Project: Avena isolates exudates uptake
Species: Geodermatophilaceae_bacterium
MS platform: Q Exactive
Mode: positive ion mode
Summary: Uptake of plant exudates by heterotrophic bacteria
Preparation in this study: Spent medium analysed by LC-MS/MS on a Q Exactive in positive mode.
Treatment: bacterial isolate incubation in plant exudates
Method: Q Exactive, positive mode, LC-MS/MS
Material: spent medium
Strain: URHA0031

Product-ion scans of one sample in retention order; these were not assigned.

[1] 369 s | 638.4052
strong (>30%): 134.0605 152.0711 638.4073
weak (<5%): 135.0637 153.0746 205.1592 451.3234 469.3330

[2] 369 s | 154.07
strong (>30%): 126.0780 154.0728
medium (5-30%): 110.0356 136.0622
weak (<5%): 95.0611 109.0515 128.0461 136.0146

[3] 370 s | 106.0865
strong (>30%): 58.0662 106.0870
medium (5-30%): 88.0766 89.0844
weak (<5%): 79.0551

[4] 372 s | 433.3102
strong (>30%): 433.3116
medium (5-30%): 145.1013 147.1179 187.1488 205.1594 213.1278 227.1436 415.3012
weak (<5%): 95.0864 121.1020 157.1018 159.1176 171.1179 173.1335 185.1333 197.1336 199.1493 201.1648 209.1333 215.1440 375.2700 405.3178

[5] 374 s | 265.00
strong (>30%): 223.9776 241.9883 256.0039
weak (<5%): 196.9668

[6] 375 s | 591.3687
strong (>30%): 205.1594 223.1698 227.1438 469.3330 591.3703
medium (5-30%): 95.0863 105.0342 119.0863 145.1015 175.1488 187.1487 199.1488 203.1438 231.1388 231.1745 249.1857 315.2327 349.1808 423.3275 433.3127 441.3381 451.3227

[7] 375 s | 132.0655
strong (>30%): 60.0455 132.0661
medium (5-30%): 55.0189 57.0346 68.0505 69.0345 72.0454 73.0294 85.0294 86.0609 114.0557
weak (<5%): 58.0662 61.0295 84.0453 85.0851 86.0973 91.0550 96.0452 105.0705

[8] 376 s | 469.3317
strong (>30%): 469.3334
medium (5-30%): 175.1487 187.1488 205.1595 213.1282 223.1699 231.1389 423.3282 433.3122 451.3224
weak (<5%): 145.1015 147.1174 159.1176 173.1333 185.1328 203.1441 215.1435 227.1437 231.1730 415.3005 441.3377 452.3258

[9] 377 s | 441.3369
strong (>30%): 423.3272 441.3379
medium (5-30%): 95.0864 173.1332 175.1488 185.1330 187.1486 199.1488 201.1644 203.1437 205.1594 223.1701 253.1957 405.3167 424.3302
weak (<5%): 119.0861 121.1018 133.1017 147.1173 157.1017 161.1332 213.1643

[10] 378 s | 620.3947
strong (>30%): 134.0605 152.0712 620.3962
medium (5-30%): 205.1593
weak (<5%): 135.0644 147.1177 151.0637 153.0752 433.3143 451.3249 469.3335

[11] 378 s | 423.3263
strong (>30%): 423.3273
medium (5-30%): 199.1488 203.1438 205.1594 405.3164
weak (<5%): 95.0864 107.0859 119.0861 121.1019 133.1013 145.1022 147.1174 149.1331 157.1016 159.1171 173.1333 175.1486 177.1644 185.1331 187.1489 201.1648 406.3204

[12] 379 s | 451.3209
strong (>30%): 451.3225
medium (5-30%): 147.1175 187.1491 205.1595 213.1282 227.1439 231.1389 433.3117
weak (<5%): 95.0863 145.1019 149.1332 159.1176 175.1486 177.1644 185.1331 199.1484 203.1438 215.1442 405.3170 415.3014 423.3301 434.3143

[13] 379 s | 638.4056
strong (>30%): 134.0606 152.0711 638.4075
weak (<5%): 135.0639 153.0745 205.1595 223.1700 469.3338

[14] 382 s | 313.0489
strong (>30%): 210.0228 212.0383 313.0500
medium (5-30%): 197.0147 213.0414
weak (<5%): 91.0551 166.0502 180.0121 211.0257 267.0437

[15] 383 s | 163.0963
strong (>30%): 59.0503 87.0450
medium (5-30%): 77.0607 85.0294 89.0606 103.0762
weak (<5%): 69.0346 88.0483 97.0293 105.0342 116.0713 133.0866

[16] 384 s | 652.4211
strong (>30%): 134.0606 152.0711 652.4233
medium (5-30%): 205.1595 223.1702 231.1385 451.3212 469.3333
weak (<5%): 119.0862 135.0641 151.0637 175.1489 185.1339 187.1490 203.1441 213.1287 307.2294 433.3151 470.3365 483.3473 501.3617 634.4125

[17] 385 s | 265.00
strong (>30%): 223.9775 241.9882 256.0039
weak (<5%): 196.9666 237.9930

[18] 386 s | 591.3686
strong (>30%): 451.3230 469.3333 591.3701
medium (5-30%): 93.0707 95.0864 105.0342 145.1017 175.1487 187.1488 199.1485 203.1440 205.1593 223.1698 227.1438 231.1386 249.1857 315.2328 423.3276 433.3109 441.3375 470.3361 573.3611

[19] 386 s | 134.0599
strong (>30%): 134.0607
medium (5-30%): 91.0551 106.0659
weak (<5%): 55.0190 56.0506 57.0346 60.0454 61.0488 69.0345 73.0294 74.0611 79.0552 89.0605 93.0708 104.0501 105.0343 105.0708 107.0498 107.0864 109.0658 116.0502

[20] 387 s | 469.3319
strong (>30%): 469.3333
medium (5-30%): 175.1487 187.1489 205.1594 213.1281 223.1699 231.1389 433.3127 451.3230
weak (<5%): 95.0863 133.1018 145.1019 147.1170 159.1175 161.1332 185.1335 203.1439 227.1438 229.1590 415.2993 423.3284 452.3284

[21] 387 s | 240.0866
strong (>30%): 69.0345 97.0293 104.0351 107.0499 119.0499 137.0603 147.0445 213.9935 232.0039 240.0865
medium (5-30%): 60.0455 91.0552 123.0446 150.0553 151.0633 158.0609 194.0276 194.0815 204.0660 222.0230 222.0780 223.9779

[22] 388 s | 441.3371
strong (>30%): 423.3273 441.3380
medium (5-30%): 95.0864 173.1332 175.1489 185.1331 187.1487 199.1488 203.1437 205.1593 223.1699 405.3179 424.3290
weak (<5%): 107.0866 119.0863 147.1176 157.1022 159.1178 161.1331 201.1646 213.1644 253.1962

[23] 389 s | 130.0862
strong (>30%): 84.0817 130.0868
medium (5-30%): 57.0710 71.0865
weak (<5%): 84.0453 85.0850

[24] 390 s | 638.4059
strong (>30%): 134.0605 152.0711 638.4074
weak (<5%): 135.0641 153.0748 205.1594 223.1700 451.3215 469.3325

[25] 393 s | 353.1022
strong (>30%): 279.0662 321.0766 335.0927 353.1033
medium (5-30%): 55.0190 85.0658 87.0450 103.0762 155.1076 159.1024 177.1122 265.0864 267.0666 280.0694 293.0816 303.0666 307.0974 320.0697 322.0812 325.1094 330.9211
weak (<5%): 295.0982

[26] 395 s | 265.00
strong (>30%): 223.9776 241.9882 256.0039
weak (<5%): 196.9664 237.9929

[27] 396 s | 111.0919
strong (>30%): 83.0613 111.0924
medium (5-30%): 70.0662 82.0535
weak (<5%): 55.0554 56.0505 69.0456 69.0709 81.0456 84.0648 95.0249

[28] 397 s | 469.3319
strong (>30%): 469.3333
medium (5-30%): 187.1488 205.1592 213.1282 223.1699 231.1385 433.3125 451.3221
weak (<5%): 95.0865 107.0866 119.0863 145.1017 147.1174 159.1179 173.1337 175.1488 185.1329 203.1445 227.1446 423.3281 441.3390 452.3264

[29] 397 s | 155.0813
strong (>30%): 85.0406 111.0924 113.0353 155.0820
medium (5-30%): 95.0612 95.0861 109.0655 109.0769 109.1018 110.0609 136.0398
weak (<5%): 56.0506 58.0298 67.0552 69.0458 83.0612 84.0817 95.0500 97.0404 111.0559 127.0506 137.0432

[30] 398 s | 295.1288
strong (>30%): 278.1031 295.1293
medium (5-30%): 57.0346 73.0294 85.0293 97.0292 107.0499 115.0397 127.0396 133.0500 134.0608 142.0504 145.0500 218.0820 236.0922 279.1071
weak (<5%): 70.0298 112.0401 129.0664 173.0605 239.0014 242.0822

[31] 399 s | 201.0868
strong (>30%): 201.0877
medium (5-30%): 102.0921 111.0559 165.0665 184.0609
weak (<5%): 62.0611 70.0297 96.0453 112.0401 114.0556 122.0607 136.0398 137.0714 138.0553 142.0502 147.0557 148.0397 156.0660 166.0502 166.0699 174.0557 183.0773

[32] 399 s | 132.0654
strong (>30%): 60.0455 132.0661
medium (5-30%): 57.0346 68.0505 72.0454 73.0294 85.0293 86.0609 114.0556
weak (<5%): 55.0190 58.0663 61.0406 69.0344 70.0297 84.0453 86.0973 91.0550 96.0452 105.0704

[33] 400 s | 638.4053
strong (>30%): 134.0606 152.0712 638.4074
weak (<5%): 135.0635 151.0639 153.0747 175.1492 205.1599 451.3214 469.3332

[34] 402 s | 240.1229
strong (>30%): 60.0455
medium (5-30%): 90.0559 121.0655 213.9932 223.9778 232.0041 240.1240
weak (<5%): 56.0507 69.0344 74.0611 97.0293 161.0601 204.1014 222.1135

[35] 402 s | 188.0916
strong (>30%): 84.0453 170.0818
medium (5-30%): 88.0224 124.0763 142.0868 188.0923
weak (<5%): 83.0866 96.0816 143.0277 171.0855

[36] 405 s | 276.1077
strong (>30%): 138.0555 168.0661
medium (5-30%): 98.0609 126.0556 139.0591 144.0661 186.0769 212.0674 234.1861
weak (<5%): 244.0930 257.0925

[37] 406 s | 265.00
strong (>30%): 223.9775 241.9882 256.0039
weak (<5%): 196.9667

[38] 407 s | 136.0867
strong (>30%): 95.0612 136.0874
medium (5-30%): 69.0459 82.0535
weak (<5%): 68.0505 96.0643 109.0768 119.0608

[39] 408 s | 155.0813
strong (>30%): 69.0458 95.0613 155.0819
medium (5-30%): 85.0406 87.0449 95.0862 109.1019 111.0924 113.0352
weak (<5%): 58.0660 67.0552 67.9014 71.0863 97.0405 124.0397 129.0009 138.0553 149.9725 150.9695

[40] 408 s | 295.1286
strong (>30%): 278.1028 295.1297
medium (5-30%): 85.0293 107.0499 134.0604 142.0504 173.0603 184.0206 218.0821 236.0929 279.1060
weak (<5%): 70.0299 86.0975 112.0401 123.0802 124.0400 126.0553 129.0666 133.0503 159.0768 242.0810 260.0912

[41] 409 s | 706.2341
strong (>30%): 321.0761 335.0927 353.1029 371.1137 497.1460 515.1559
medium (5-30%): 279.0665 281.0817 293.0814 307.0969 311.0922 336.0961 339.0860 509.1426 527.1534 671.1984
weak (<5%): 303.0654 325.1064 479.1337 491.1342 653.1867 689.2076

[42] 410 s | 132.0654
strong (>30%): 60.0455 132.0661
medium (5-30%): 68.0505 72.0454 73.0294 86.0608 86.0972 114.0556
weak (<5%): 58.0662 61.0406 70.0297 84.0453 85.0294 96.0451 114.0919

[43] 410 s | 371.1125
strong (>30%): 321.0768 353.1024 371.1141
medium (5-30%): 159.1024 177.1133 265.0869 279.0661 293.0810 295.0977 303.0662 307.0974 325.1082 335.0921 339.0870
weak (<5%): 95.0502 129.0556 147.0655 283.0967 289.0495 294.0888 304.0741 311.0929

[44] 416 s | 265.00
strong (>30%): 223.9776 241.9883 256.0041

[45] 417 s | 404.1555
strong (>30%): 91.0551 193.0866 211.0974
medium (5-30%): 137.0602 141.0188 369.1200
weak (<5%): 194.0901 212.1013

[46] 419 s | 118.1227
strong (>30%): 100.1129 118.1233
medium (5-30%): 72.0818
weak (<5%): 58.0662 59.0740 74.0974 90.0923 91.0552 101.1161

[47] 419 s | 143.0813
strong (>30%): 81.0456 95.0612 125.0715 143.0820
medium (5-30%): 60.0454 62.0611 83.0863 125.1075
weak (<5%): 55.0553 58.0659 59.0740 60.0818 83.0610 84.0820 85.0655 97.1021 98.0974 101.9508 119.9611 126.0751 137.9715

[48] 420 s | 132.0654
strong (>30%): 60.0455 132.0660
medium (5-30%): 72.0454 73.0294 85.0295 86.0609 86.0974 87.0451 114.0556 114.0919
weak (<5%): 58.0661 68.0506 84.0451 91.0551

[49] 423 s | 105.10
strong (>30%): 60.0818
medium (5-30%): 58.0662 61.0852
weak (<5%): 59.0739

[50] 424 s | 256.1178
strong (>30%): 60.0455 256.1184
medium (5-30%): 90.0558
weak (<5%): 89.9498 137.0598 177.0545 220.0979 238.1075

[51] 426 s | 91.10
strong (>30%): 72.0817
medium (5-30%): 70.0661 73.0850

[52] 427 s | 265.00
strong (>30%): 223.9775 241.9881
medium (5-30%): 256.0047

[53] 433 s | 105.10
strong (>30%): 60.0819
medium (5-30%): 58.0662 61.0853

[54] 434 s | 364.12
strong (>30%): 202.0706 364.1236
weak (<5%): 152.8486 262.1558 280.1669 303.9644

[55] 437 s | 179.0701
strong (>30%): 105.0342 123.0446 179.0716
medium (5-30%): 57.0346 79.0552 88.0223
weak (<5%): 97.0290 106.0377

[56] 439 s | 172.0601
strong (>30%): 126.0555 128.0347 154.0503 172.0609
medium (5-30%): 72.0453 82.0296 82.0661 84.0452 89.0718 98.0608 100.0400 100.0764 110.0609 144.0660
weak (<5%): 83.0865 127.0592

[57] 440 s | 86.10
strong (>30%): 53.0034 86.0972
medium (5-30%): 58.0663 69.0345

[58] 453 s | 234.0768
strong (>30%): 144.9935 234.0777
medium (5-30%): 112.0741
weak (<5%): 57.0282 138.0048 212.0350

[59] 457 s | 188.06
strong (>30%): 88.0224 188.0616
medium (5-30%): 83.0865
weak (<5%): 128.0711

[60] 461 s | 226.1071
strong (>30%): 60.0455
medium (5-30%): 90.0558 107.0496 226.1083
weak (<5%): 147.0444 208.0978

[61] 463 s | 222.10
strong (>30%): 178.1232 222.0986
medium (5-30%): 58.0662 119.0498 136.0623 163.0394
weak (<5%): 59.0742 91.0548 98.9761 118.0425 134.9968 137.0652 140.0028 149.0239 158.0133 158.0809 179.1272

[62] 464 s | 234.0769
strong (>30%): 144.9934 234.0775
medium (5-30%): 112.0741
weak (<5%): 57.0711 88.0222 140.1760

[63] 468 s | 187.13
strong (>30%): 88.0224 187.1267
medium (5-30%): 83.0865 130.9388 142.0687 144.1388
weak (<5%): 105.0488 138.0552 144.0659
